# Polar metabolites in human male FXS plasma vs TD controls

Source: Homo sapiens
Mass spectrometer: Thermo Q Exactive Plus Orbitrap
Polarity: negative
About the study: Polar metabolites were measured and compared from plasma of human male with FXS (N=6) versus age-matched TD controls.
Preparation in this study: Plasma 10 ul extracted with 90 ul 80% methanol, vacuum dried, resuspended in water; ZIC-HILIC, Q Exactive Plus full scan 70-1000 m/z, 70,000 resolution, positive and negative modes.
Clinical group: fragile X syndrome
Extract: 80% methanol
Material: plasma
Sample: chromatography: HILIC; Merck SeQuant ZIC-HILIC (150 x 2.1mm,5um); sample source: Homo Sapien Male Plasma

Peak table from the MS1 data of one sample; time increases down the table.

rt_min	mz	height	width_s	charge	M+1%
13.87	144.019	7.0e4	9	-	-
13.89	104.024	1.1e5	14	-	-
13.89	118.003	9.7e4	7	-	-
13.89	149.054	7.4e4	46	-	-
13.89	126.030	7.4e4	32	-	-
13.90	255.985	1.5e5	13	1	30
13.94	256.977	1.0e5	12	-	-
13.94	95.012	7.3e4	30	-	-
14.04	131.035	7.4e5	9	-	-
14.04	94.992	5.8e5	17	-	-
14.04	133.051	5.5e5	17	-	-
14.11	169.051	1.2e5	36	-	-
14.11	155.035	1.2e5	14	-	-
14.11	115.029	9.8e4	13	-	-
14.11	212.057	8.7e4	14	-	-
14.11	219.088	7.7e4	13	-	-
14.21	95.012	6.9e4	16	-	-
14.25	172.949	9.8e4	14	-	-
14.28	131.034	6.0e5	13	-	-
14.33	94.976	1.5e5	7	-	-
14.38	89.013	1.5e5	14	-	-
14.38	155.035	1.2e5	19	-	-
14.38	117.045	8.3e4	71	-	-
14.38	219.088	8.1e4	10	-	-
14.38	115.029	7.1e4	19	-	-
14.38	215.093	7.0e4	23	-	-
14.38	94.974	7.0e4	10	-	-
14.38	122.071	6.9e4	16	-	-
14.38	144.019	6.7e4	23	-	-
14.38	220.083	6.7e4	7	-	-
14.38	108.032	6.6e4	13	-	-
14.40	146.045	8.3e4	77	-	-
14.40	182.046	6.9e4	61	-	-
14.42	133.051	5.8e5	23	-	-
14.42	204.088	1.1e5	23	-	-
14.42	199.073	9.9e4	22	-	-
14.42	155.045	9.1e4	33	-	-
14.42	189.041	8.0e4	19	-	-
14.42	152.001	7.1e4	22	-	-
14.42	164.065	7.1e4	19	-	-
14.42	168.041	6.6e4	13	-	-
14.45	76.003	9.3e4	14	-	-
14.45	126.030	7.8e4	42	-	-
14.45	115.014	7.6e4	14	-	-
14.45	165.041	7.4e4	48	-	-
14.45	136.014	6.6e4	33	-	-
14.47	94.992	6.6e5	16	-	-
14.47	94.976	1.7e5	10	-	-
14.47	94.003	1.5e5	20	-	-
14.47	104.024	8.1e4	20	-	-
14.47	94.040	7.2e4	20	-	-
14.54	131.034	5.4e5	10	-	-
14.59	94.976	1.8e5	9	-	-
14.62	158.126	7.0e4	226	-	-
14.67	175.953	7.2e4	123	-	-
14.71	94.976	1.6e5	9	-	-
14.71	139.039	6.6e4	49	-	-
14.74	131.035	7.5e5	9	-	-
14.74	95.012	7.5e4	26	-	-
14.74	115.029	7.4e4	10	-	-
14.81	74.992	2.1e5	94	-	-
14.83	131.035	6.9e5	9	-	-
14.83	115.014	8.0e4	9	-	-
14.83	141.066	7.5e4	52	-	-
14.83	174.041	6.9e4	6	-	-
14.83	219.088	6.8e4	12	-	-
14.86	172.949	1.3e5	26	-	-
14.88	94.982	1.6e5	16	-	-
14.88	343.995	7.3e4	4	-	-
14.96	131.035	6.8e5	6	-	-
15.00	94.992	8.2e5	32	-	-
15.00	133.051	5.2e5	25	-	-
15.00	94.003	2.5e5	6	-	-
15.00	94.982	1.7e5	13	-	-
15.00	76.003	1.4e5	10	-	-
15.00	79.029	1.2e5	6	-	-
15.00	104.024	1.2e5	9	-	-
15.00	123.030	1.0e5	23	-	-
15.00	149.054	9.3e4	9	-	-
15.00	94.040	8.5e4	16	-	-
15.00	168.041	8.0e4	9	-	-
15.00	141.029	7.9e4	17	-	-
15.00	189.041	7.4e4	25	-	-
15.00	174.041	7.3e4	6	-	-
15.00	136.014	7.1e4	9	-	-
15.00	108.032	6.6e4	22	-	-
15.03	94.976	1.6e5	6	-	-
15.05	172.949	1.0e5	14	-	-
15.12	94.003	2.8e5	12	-	-
15.12	108.055	1.9e5	13	-	-
15.12	160.062	1.8e5	13	-	-
15.12	147.030	1.7e5	13	-	-
15.12	76.003	1.5e5	7	-	-
15.12	104.024	1.4e5	6	-	-
15.12	84.019	1.1e5	12	-	-
15.12	94.040	1.1e5	10	-	-
15.12	211.073	9.4e4	14	-	-
15.12	97.003	9.3e4	13	-	-
15.12	165.041	9.2e4	10	-	-
15.12	149.054	9.1e4	10	-	-
15.12	126.030	8.9e4	6	-	-
15.12	146.045	8.8e4	62	-	-
15.12	207.088	8.2e4	10	-	-
15.12	182.056	8.2e4	13	-	-
15.12	155.036	8.1e4	13	-	-
15.12	164.057	7.8e4	12	-	-
15.12	115.014	7.8e4	10	-	-
15.12	108.032	7.7e4	13	-	-
15.12	174.041	7.2e4	13	-	-
15.12	188.093	6.8e4	12	-	-
15.12	168.041	6.8e4	10	-	-
15.12	212.057	6.6e4	13	-	-
15.15	133.051	5.9e5	14	-	-
15.15	137.046	1.4e5	12	-	-
15.15	162.030	1.2e5	13	-	-
15.15	135.067	1.2e5	14	-	-
15.15	165.077	1.1e5	14	-	-
15.15	169.051	1.1e5	12	-	-
15.15	218.068	9.4e4	38	-	-
15.15	123.030	9.0e4	14	-	-
15.15	153.030	8.5e4	45	-	-
15.15	117.045	7.7e4	13	-	-
15.15	89.036	7.1e4	126	-	-
15.15	96.044	6.8e4	39	-	-
15.15	220.083	6.8e4	14	-	-
15.15	136.014	6.8e4	6	-	-
15.20	131.034	5.8e5	13	-	-
15.27	95.012	7.6e4	12	-	-
15.37	343.995	1.4e5	4	-	-
15.37	172.965	8.2e4	12	-	-
15.39	94.950	6.6e4	28	-	-
15.41	189.041	9.2e4	29	-	-
15.41	180.077	7.8e4	22	-	-
15.41	192.077	7.7e4	26	-	-
15.41	212.057	7.1e4	26	-	-
15.41	215.093	7.0e4	7	-	-
15.41	126.030	6.9e4	35	-	-
15.41	115.029	6.7e4	22	-	-
15.44	170.081	6.7e4	204	-	-
15.51	74.992	1.9e5	36	-	-
15.51	172.949	8.9e4	16	-	-
15.51	141.030	8.0e4	33	-	-
15.53	155.035	9.4e4	25	-	-
15.58	144.066	8.2e4	287	-	-
15.58	94.040	8.1e4	19	-	-
15.58	188.093	6.6e4	7	-	-
15.63	123.030	8.5e4	25	-	-
15.63	172.965	7.5e4	6	-	-
15.66	97.003	7.8e4	23	-	-
15.66	118.003	7.4e4	28	-	-
15.66	186.067	7.2e4	13	-	-
15.66	215.093	7.2e4	22	-	-
15.66	220.084	6.6e4	3	-	-
15.66	341.109	6.1e5	3	1	12
15.80	74.992	2.1e5	30	-	-
15.85	131.034	5.6e5	12	-	-
15.87	172.949	7.7e4	7	-	-
15.90	485.880	2.2e5	93	-	-
15.95	131.035	7.8e5	6	-	-
15.95	155.036	9.6e4	32	-	-
15.97	562.858	2.3e5	100	-	-
15.97	114.935	7.1e4	51	-	-
15.99	94.040	8.6e4	10	-	-
16.02	94.950	6.8e4	42	-	-
16.09	131.035	5.8e5	6	-	-
16.11	94.975	8.7e4	9	-	-
16.21	192.077	7.4e4	32	-	-
16.24	165.041	8.7e4	26	-	-
16.24	227.105	6.7e4	9	-	-
16.26	172.949	8.7e4	23	-	-
16.26	136.014	7.1e4	23	-	-
16.36	76.003	1.1e5	13	-	-
16.36	104.024	9.7e4	12	-	-
